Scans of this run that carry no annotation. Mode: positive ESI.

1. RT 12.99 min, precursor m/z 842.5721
- 842.577;100
- 346.165;20
- 782.552;12
- 783.558;8
- 318.173;8
- 670.431;7
- 328.154;7
- 347.165;6
- 282.148;5
- 364.176;5

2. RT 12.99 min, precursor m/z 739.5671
- 684.512;100
- 251.090;87
- 308.148;85
- 575.428;80
- 739.563;75
- 572.390;70
- 216.138;65
- 269.099;64
- 630.399;63
- 632.408;60

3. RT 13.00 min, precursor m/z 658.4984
- 549.339;100
- 225.076;73
- 437.214;41
- 179.069;41
- 550.346;35
- 656.481;32
- 197.082;21
- 658.501;19
- 467.336;18
- 656.616;18

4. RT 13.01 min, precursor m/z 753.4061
- 709.381;100
- 711.378;97
- 710.382;59
- 712.381;36
- 713.384;10
- 693.349;5
- 749.517;4
- 694.350;4
- 695.353;4
- 696.345;3

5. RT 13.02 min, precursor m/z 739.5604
- 739.556;100
- 575.422;76
- 572.390;58
- 308.149;54
- 632.410;53
- 684.513;51
- 251.091;41
- 236.148;35
- 576.437;35
- 737.584;31

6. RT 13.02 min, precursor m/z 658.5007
- 225.076;100
- 549.340;89
- 658.501;59
- 656.485;50
- 437.215;38
- 207.066;31
- 179.070;29
- 601.442;28
- 489.319;26
- 377.193;24

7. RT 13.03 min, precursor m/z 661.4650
- 661.466;100
- 225.076;18
- 549.340;13
- 489.318;10
- 207.065;8
- 601.443;8
- 377.194;6
- 437.214;6
- 179.071;5
- 658.499;5

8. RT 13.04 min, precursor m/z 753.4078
- 711.380;100
- 709.379;94
- 710.385;66
- 712.382;27
- 749.516;11
- 751.651;10
- 693.347;9
- 713.383;9
- 122.097;5
- 695.347;5

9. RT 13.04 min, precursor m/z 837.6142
- 346.167;100
- 782.559;63
- 300.161;54
- 364.177;36
- 318.168;28
- 670.425;23
- 837.616;21
- 610.408;20
- 254.152;20
- 282.148;17

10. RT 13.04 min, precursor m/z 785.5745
- 146.117;100
- 785.569;35
- 147.119;11
- 781.519;10
- 720.654;9
- 781.587;9
- 317.215;9
- 782.615;9
- 157.103;8
- 200.133;8

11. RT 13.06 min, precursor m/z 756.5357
- 756.540;100
- 320.150;28
- 711.380;18
- 584.395;17
- 712.381;14
- 696.519;11
- 302.139;9
- 274.141;9
- 122.097;9
- 713.389;8

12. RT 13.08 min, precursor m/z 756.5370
- 756.541;100
- 320.150;29
- 584.395;13
- 696.518;12
- 644.414;9
- 697.520;8
- 274.144;7
- 302.140;6
- 292.155;6
- 472.267;5

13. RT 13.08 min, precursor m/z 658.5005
- 225.077;100
- 658.502;95
- 489.319;53
- 601.445;53
- 207.066;33
- 549.342;27
- 546.378;22
- 377.195;19
- 161.060;16
- 179.070;15

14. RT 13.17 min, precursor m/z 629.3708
- 629.372;100
- 127.089;9
- 627.317;5

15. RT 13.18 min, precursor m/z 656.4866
- 656.489;100
- 544.360;35
- 546.371;25
- 467.336;22
- 434.254;21
- 489.326;20
- 432.232;19
- 179.077;17
- 338.199;15
- 654.562;15

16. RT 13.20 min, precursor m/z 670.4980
- 670.502;100
- 558.378;31
- 446.251;15
- 334.122;10
- 559.377;8
- 560.390;7
- 289.142;7
- 668.647;6
- 177.092;5
- 428.234;5

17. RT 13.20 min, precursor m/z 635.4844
- 635.487;100
- 353.235;20
- 633.430;14
- 264.119;10
- 354.226;10
- 593.435;9
- 220.785;8
- 225.069;7
- 133.096;6
- 179.072;6

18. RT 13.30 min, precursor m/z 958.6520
- 958.658;100
- 956.641;50
- 349.129;32
- 367.141;24
- 898.633;20
- 321.140;17
- 233.171;17
- 358.162;15
- 404.168;15
- 900.633;14

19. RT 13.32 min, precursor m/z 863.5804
- 863.580;100
- 861.571;44
- 311.110;29
- 803.569;21
- 305.101;19
- 351.108;14
- 293.099;12
- 275.086;11
- 801.545;11
- 309.122;10

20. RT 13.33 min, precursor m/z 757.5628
- 757.568;100
- 645.440;19
- 225.043;15
- 755.610;15
- 299.068;13
- 223.065;13
- 301.063;13
- 515.380;12
- 431.255;11
- 320.146;11

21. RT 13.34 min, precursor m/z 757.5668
- 757.568;100
- 515.383;14
- 754.626;14
- 645.449;13
- 432.241;11
- 755.617;11
- 431.258;10
- 516.389;8
- 320.149;7
- 646.444;6

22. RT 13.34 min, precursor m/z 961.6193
- 961.623;100
- 958.661;74
- 959.667;70
- 349.126;27
- 901.597;16
- 367.142;14
- 957.641;13
- 898.640;13
- 303.126;13
- 331.120;12

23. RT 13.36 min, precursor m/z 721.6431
- 721.646;100
- 380.318;51
- 381.316;21
- 116.070;15
- 352.285;13
- 439.389;10
- 719.498;7
- 440.387;6
- 719.616;6
- 136.115;5

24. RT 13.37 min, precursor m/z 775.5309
- 775.531;100
- 663.409;14
- 665.413;10
- 664.407;7
- 267.080;6
- 279.120;6
- 773.655;6
- 772.647;5
- 231.161;5
- 215.142;5

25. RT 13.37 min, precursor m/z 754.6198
- 754.621;100
- 752.644;99
- 751.657;88
- 645.439;79
- 431.249;49
- 646.441;48
- 515.378;42
- 711.375;41
- 751.536;34
- 516.378;34

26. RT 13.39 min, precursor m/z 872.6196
- 872.623;100
- 870.612;35
- 323.113;19
- 591.258;18
- 593.275;15
- 595.249;15
- 760.491;15
- 869.559;14
- 594.240;13
- 259.091;12

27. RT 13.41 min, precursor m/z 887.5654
- 591.260;100
- 887.569;63
- 609.270;46
- 592.263;37
- 531.239;28
- 610.273;18
- 549.248;18
- 559.232;16
- 608.262;15
- 532.241;9

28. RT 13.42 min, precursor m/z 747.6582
- 747.664;100
- 497.313;59
- 709.379;42
- 406.332;40
- 495.295;39
- 469.270;28
- 498.316;28
- 285.243;27
- 407.335;26
- 745.521;24

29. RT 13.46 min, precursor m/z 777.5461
- 777.549;100
- 775.534;63
- 495.292;23
- 267.085;20
- 717.534;11
- 221.082;9
- 265.070;9
- 239.090;8
- 663.418;7
- 664.412;6

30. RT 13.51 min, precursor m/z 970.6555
- 970.658;100
- 910.640;16
- 968.653;13
- 418.189;13
- 967.628;12
- 372.172;10
- 401.174;10
- 400.179;8
- 354.168;8
- 798.512;7

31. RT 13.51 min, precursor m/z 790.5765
- 790.573;100
- 788.584;13
- 530.439;11
- 788.490;10
- 577.366;9
- 786.595;9
- 786.537;9
- 678.455;8
- 378.887;8
- 566.330;8

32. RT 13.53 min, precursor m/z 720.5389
- 720.541;100
- 380.316;59
- 608.409;51
- 496.291;36
- 324.143;30
- 116.070;25
- 278.135;25
- 609.416;24
- 436.270;23
- 381.320;21

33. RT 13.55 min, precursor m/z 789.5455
- 789.550;100
- 786.580;27
- 677.421;24
- 787.587;16
- 678.449;15
- 279.085;14
- 235.101;10
- 548.395;8
- 674.455;8
- 617.398;7

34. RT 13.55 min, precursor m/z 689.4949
- 689.498;100
- 577.371;38
- 687.517;29
- 465.247;25
- 686.362;10
- 380.318;10
- 411.361;10
- 578.380;8
- 243.135;7
- 381.319;6

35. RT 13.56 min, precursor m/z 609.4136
- 609.415;100
- 607.462;6

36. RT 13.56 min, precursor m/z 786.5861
- 786.589;100
- 677.421;53
- 279.086;42
- 784.566;40
- 565.297;30
- 672.447;25
- 678.436;21
- 207.105;20
- 505.274;18
- 235.096;17

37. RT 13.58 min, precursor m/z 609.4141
- 609.413;100
- 441.228;3
- 369.209;2
- 605.367;2
- 441.283;2
- 479.286;2
- 607.411;2
- 370.213;2
- 606.418;2
- 600.076;2

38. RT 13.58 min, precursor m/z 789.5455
- 789.546;100
- 677.420;22
- 786.586;15
- 787.586;10
- 279.086;9
- 729.524;8
- 678.432;8
- 565.295;5
- 235.089;5
- 566.313;4

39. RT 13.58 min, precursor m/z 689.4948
- 689.496;100
- 577.369;25
- 465.245;15
- 578.370;14
- 687.464;10
- 687.553;6
- 350.273;6
- 686.444;5
- 158.202;5
- 686.352;5

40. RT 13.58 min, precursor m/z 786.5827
- 786.585;100
- 677.419;57
- 279.086;53
- 784.565;31
- 678.428;21
- 729.526;20
- 251.090;18
- 506.284;17
- 617.402;16
- 297.103;15

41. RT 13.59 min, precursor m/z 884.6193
- 884.614;100
- 591.258;82
- 609.266;37
- 118.122;31
- 775.532;30
- 592.261;30
- 610.275;18
- 559.232;18
- 531.247;16
- 560.243;16

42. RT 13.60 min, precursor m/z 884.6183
- 884.617;100
- 591.262;78
- 609.270;52
- 610.268;30
- 608.250;24
- 531.240;23
- 775.516;21
- 592.267;19
- 328.151;18
- 712.471;16

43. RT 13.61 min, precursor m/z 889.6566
- 887.653;100
- 887.565;38
- 591.254;26
- 609.266;25
- 889.651;25
- 886.619;20
- 559.228;18
- 549.241;16
- 885.622;13
- 610.269;12

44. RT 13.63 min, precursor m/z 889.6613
- 887.655;100
- 885.622;29
- 887.568;27
- 591.256;23
- 886.625;19
- 592.274;18
- 889.669;17
- 825.592;16
- 609.269;13
- 775.532;11

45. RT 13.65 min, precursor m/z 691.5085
- 691.513;100
- 689.497;27
- 579.389;27
- 577.375;8
- 580.392;7
- 465.253;5
- 380.316;5
- 324.251;5
- 467.265;4
- 523.327;4

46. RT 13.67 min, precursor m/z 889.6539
- 887.656;100
- 885.619;20
- 889.657;19
- 886.627;18
- 289.140;15
- 775.535;12
- 122.096;12
- 776.549;10
- 663.407;9
- 263.132;9

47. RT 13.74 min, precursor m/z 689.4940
- 689.498;100
- 577.371;16
- 465.245;16
- 579.387;15
- 578.373;11
- 467.262;11
- 580.390;8
- 687.471;7
- 687.153;6
- 353.112;5

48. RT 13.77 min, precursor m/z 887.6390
- 887.640;100
- 885.625;58
- 884.625;51
- 289.141;37
- 607.398;24
- 608.396;10
- 825.612;9
- 290.141;8
- 824.605;8
- 712.494;7

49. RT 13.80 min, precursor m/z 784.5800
- 279.087;100
- 297.099;49
- 261.076;37
- 729.525;28
- 233.082;25
- 223.092;23
- 251.090;17
- 465.286;15
- 189.086;14
- 617.406;14

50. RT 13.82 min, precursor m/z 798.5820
- 798.586;100
- 686.458;19
- 795.594;9
- 574.330;7
- 687.451;6
- 547.370;5
- 796.654;4
- 462.207;4
- 575.332;4
- 796.593;4

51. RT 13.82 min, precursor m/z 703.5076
- 703.513;100
- 591.384;16
- 592.391;11
- 479.264;8
- 261.189;7
- 279.085;7
- 480.263;6
- 700.628;5
- 701.493;4
- 700.351;4

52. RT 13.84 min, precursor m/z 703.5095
- 703.514;100
- 591.390;23
- 479.266;11
- 592.390;10
- 593.398;3
- 480.260;3
- 367.133;3
- 461.250;3
- 535.318;2
- 701.521;2

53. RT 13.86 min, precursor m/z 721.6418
- 721.645;100
- 380.316;77
- 439.395;22
- 719.507;20
- 116.069;17
- 440.395;11
- 381.319;8
- 515.880;8
- 385.209;8
- 352.279;7

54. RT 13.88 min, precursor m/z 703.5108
- 703.511;100
- 591.386;27
- 479.260;10
- 592.387;9
- 480.264;2
- 593.390;2
- 461.253;1
- 647.448;1
- 701.534;1
- 367.135;1

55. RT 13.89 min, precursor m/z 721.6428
- 721.642;100
- 380.316;46
- 719.478;25
- 381.320;14
- 439.399;13
- 719.628;13
- 116.067;9
- 282.277;8
- 336.357;8
- 378.309;7

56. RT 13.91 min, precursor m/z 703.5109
- 703.513;100
- 591.388;27
- 592.390;9
- 479.262;8
- 593.393;3
- 480.264;3
- 461.252;2
- 535.325;1
- 481.262;1
- 367.134;1

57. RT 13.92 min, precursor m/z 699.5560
- 591.385;100
- 479.263;25
- 592.392;18
- 181.050;14
- 439.267;13
- 327.144;10
- 253.071;10
- 480.267;9
- 209.081;7
- 367.139;7

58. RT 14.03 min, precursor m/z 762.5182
- 663.451;100
- 495.265;92
- 551.327;43
- 664.459;33
- 496.265;29
- 552.338;19
- 665.453;18
- 607.393;15
- 608.392;12
- 100.078;11

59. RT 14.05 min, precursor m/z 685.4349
- 685.439;100
- 495.271;1

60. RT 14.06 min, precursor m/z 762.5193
- 663.457;100
- 495.268;87
- 664.457;57
- 551.328;53
- 496.271;31
- 607.395;26
- 439.204;24
- 725.375;24
- 552.328;19
- 762.528;16

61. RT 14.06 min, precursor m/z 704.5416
- 704.547;100
- 701.405;37
- 495.265;36
- 350.164;33
- 286.144;23
- 701.532;23
- 591.386;20
- 462.289;20
- 245.120;18
- 322.167;17

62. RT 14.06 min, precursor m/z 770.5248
- 108.081;100
- 725.369;16
- 727.379;13
- 726.387;9
- 551.324;9
- 495.256;9
- 664.457;9
- 109.077;7
- 711.326;7
- 770.526;7

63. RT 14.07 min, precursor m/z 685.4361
- 685.439;100

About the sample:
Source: Cyanobacteria
Instrument: maXis
Preparation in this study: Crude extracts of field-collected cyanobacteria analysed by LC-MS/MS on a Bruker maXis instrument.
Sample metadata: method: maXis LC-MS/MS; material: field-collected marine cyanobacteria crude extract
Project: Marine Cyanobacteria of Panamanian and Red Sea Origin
